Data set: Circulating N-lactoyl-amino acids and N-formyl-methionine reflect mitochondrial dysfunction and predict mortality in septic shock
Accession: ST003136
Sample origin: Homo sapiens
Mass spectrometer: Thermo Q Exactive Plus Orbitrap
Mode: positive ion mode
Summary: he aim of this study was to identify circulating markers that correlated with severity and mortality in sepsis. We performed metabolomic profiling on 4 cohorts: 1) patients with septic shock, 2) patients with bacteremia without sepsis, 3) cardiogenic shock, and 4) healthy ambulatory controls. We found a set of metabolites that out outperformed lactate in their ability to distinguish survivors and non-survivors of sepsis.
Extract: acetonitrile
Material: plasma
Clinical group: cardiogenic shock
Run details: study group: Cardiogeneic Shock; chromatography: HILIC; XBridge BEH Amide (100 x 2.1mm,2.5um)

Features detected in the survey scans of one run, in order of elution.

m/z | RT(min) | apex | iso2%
673.527 | 1.64 | 9.1e5 | -
757.621 | 1.64 | 8.7e5 | -
77.949 | 1.64 | 8.1e5 | -
366.103 | 1.64 | 6.9e5 | 29
904.589 | 1.64 | 6.5e5 | -
627.534 | 1.64 | 5.6e5 | -
550.386 | 1.64 | 5.6e5 | -
422.326 | 1.64 | 4.7e5 | -
727.573 | 1.64 | 4.4e5 | -
312.043 | 1.64 | 3.9e5 | -
430.243 | 1.64 | 3.5e5 | -
783.635 | 1.64 | 3.5e5 | -
592.469 | 1.64 | 3.4e5 | -
511.303 | 1.64 | 3.3e5 | -
216.159 | 1.64 | 3.3e5 | -
78.061 | 1.64 | 3.1e5 | -
589.302 | 1.64 | 3.0e5 | -
506.360 | 1.64 | 2.6e5 | -
799.668 | 1.64 | 2.5e5 | -
687.543 | 1.64 | 2.3e5 | -
647.512 | 1.64 | 2.2e5 | -
766.984 | 1.64 | 2.2e5 | -
386.326 | 1.64 | 2.2e5 | -
313.237 | 1.64 | 2.2e5 | -
538.482 | 1.64 | 2.1e5 | -
521.419 | 1.64 | 2.0e5 | -
300.289 | 1.64 | 1.9e5 | -
717.590 | 1.64 | 1.9e5 | -
198.031 | 1.64 | 1.7e5 | -
157.083 | 1.64 | 1.6e5 | -
81.064 | 1.64 | 1.4e5 | -
166.026 | 1.64 | 1.3e5 | -
90.183 | 1.64 | 1.3e5 | -
661.989 | 1.64 | 1.3e5 | -
382.295 | 1.64 | 9.5e4 | -
570.356 | 1.66 | 1.2e6 | -
392.279 | 1.66 | 8.1e5 | -
572.370 | 1.66 | 5.5e5 | -
816.620 | 1.66 | 3.8e5 | -
182.081 | 1.66 | 3.1e5 | -
